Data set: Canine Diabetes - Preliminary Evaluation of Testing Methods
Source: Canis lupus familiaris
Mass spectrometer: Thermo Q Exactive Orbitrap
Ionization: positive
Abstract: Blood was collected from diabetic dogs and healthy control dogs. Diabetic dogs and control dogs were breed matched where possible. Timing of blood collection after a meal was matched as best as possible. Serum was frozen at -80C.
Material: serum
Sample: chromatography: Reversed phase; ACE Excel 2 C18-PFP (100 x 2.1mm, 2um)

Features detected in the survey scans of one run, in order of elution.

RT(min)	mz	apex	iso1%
0.85	198.0251	2.6e5	-
0.85	120.0902	2.4e5	-
0.85	188.0344	1.8e5	-
0.86	151.0471	4.7e5	-
0.86	143.5265	3.2e5	-
0.86	188.1023	2.5e5	-
0.86	148.5358	2.1e5	-
0.86	157.1220	1.6e5	-
0.86	330.1388	1.9e5	-
0.86	199.0627	3.9e5	-
0.86	259.1395	3.2e5	-
0.86	149.9401	2.6e5	-
0.86	157.0853	1.8e5	-
0.86	360.1489	1.7e5	-
0.87	161.0917	6.7e5	-
0.87	249.1550	9.8e5	-
0.87	254.1490	4.7e5	-
0.87	88.0756	4.0e5	-
0.87	252.1739	2.1e5	-
0.87	226.1181	1.7e5	-
0.87	223.1646	1.6e5	-
0.87	181.1540	3.1e5	-
0.87	112.0615	1.6e5	-
0.88	189.0865	2.5e5	-
0.88	263.1452	2.1e5	-
0.88	106.0862	9.6e5	5
0.88	158.9611	8.7e5	-
0.88	115.0390	3.8e5	-
0.88	154.0583	5.3e5	-
0.88	88.0392	4.4e5	-
0.88	100.0288	2.4e5	-
0.88	183.0757	2.3e5	-
0.88	207.1447	1.6e5	-
0.89	133.0736	7.2e5	-
0.89	205.1177	2.8e5	-
0.89	104.0340	2.2e5	-
0.89	138.0786	2.0e5	-
0.89	98.0574	5.7e5	-
0.89	130.0078	3.1e5	-
0.89	245.1346	1.6e5	-
0.89	231.1444	2.9e5	-
0.90	130.0860	9.8e5	6
0.90	207.1697	2.7e5	-
0.91	127.0865	4.6e5	-
0.91	131.0814	4.3e5	-
0.91	123.5417	2.6e5	-
0.91	90.0912	2.2e5	-
0.91	147.1124	2.1e5	-
0.91	117.0850	1.9e5	-
0.91	144.0549	1.9e5	-
0.91	110.0085	1.7e5	-
0.91	89.0345	2.8e5	-
0.91	303.1765	2.1e5	-
0.91	86.0712	1.9e5	-
0.91	123.5941	1.7e5	-
0.91	249.1062	1.1e6	10
0.91	211.0431	6.5e5	-
0.91	158.0026	4.7e5	-
0.91	143.0563	3.8e5	-
0.91	152.0216	2.6e5	-
0.91	132.0034	2.3e5	-
0.91	132.5466	2.1e5	-
0.92	70.0125	9.4e5	-
0.92	142.0243	7.8e5	-
0.92	143.5261	5.0e5	-
0.92	206.0875	4.5e5	-
0.92	128.5209	4.3e5	-
0.92	137.5260	3.4e5	-
0.92	243.1441	2.5e5	-
0.92	198.0182	2.4e5	-
0.92	180.9894	1.8e5	-
0.92	136.5071	1.8e5	-
0.92	79.5195	1.6e5	-
0.92	212.1000	7.4e5	-
0.92	205.0809	3.4e5	-
0.92	152.5840	1.8e5	-
0.92	140.0289	1.8e5	-
0.92	142.9618	1.7e5	-
0.92	237.1803	4.0e5	-
0.92	139.0623	2.8e5	-
0.92	299.1594	2.6e5	-
0.92	297.1523	1.6e5	-
0.93	161.8945	2.6e5	-
0.93	82.0263	2.3e5	-
0.93	177.9794	2.2e5	-
0.93	185.0233	1.9e5	-
0.93	185.0968	1.8e5	-
0.93	163.1095	1.3e6	-
0.93	200.9953	2.8e5	-
0.93	102.0912	3.1e5	-
0.94	121.0493	2.7e5	-
0.94	220.9739	1.8e5	-
0.94	345.1986	1.7e5	-
0.94	279.1907	6.1e5	12
0.94	146.0808	4.7e5	-
0.94	97.0760	3.7e5	-
0.94	111.0391	2.7e5	-
0.94	143.0311	4.4e5	-
0.94	205.0014	3.7e5	-
0.95	210.0602	5.0e5	-
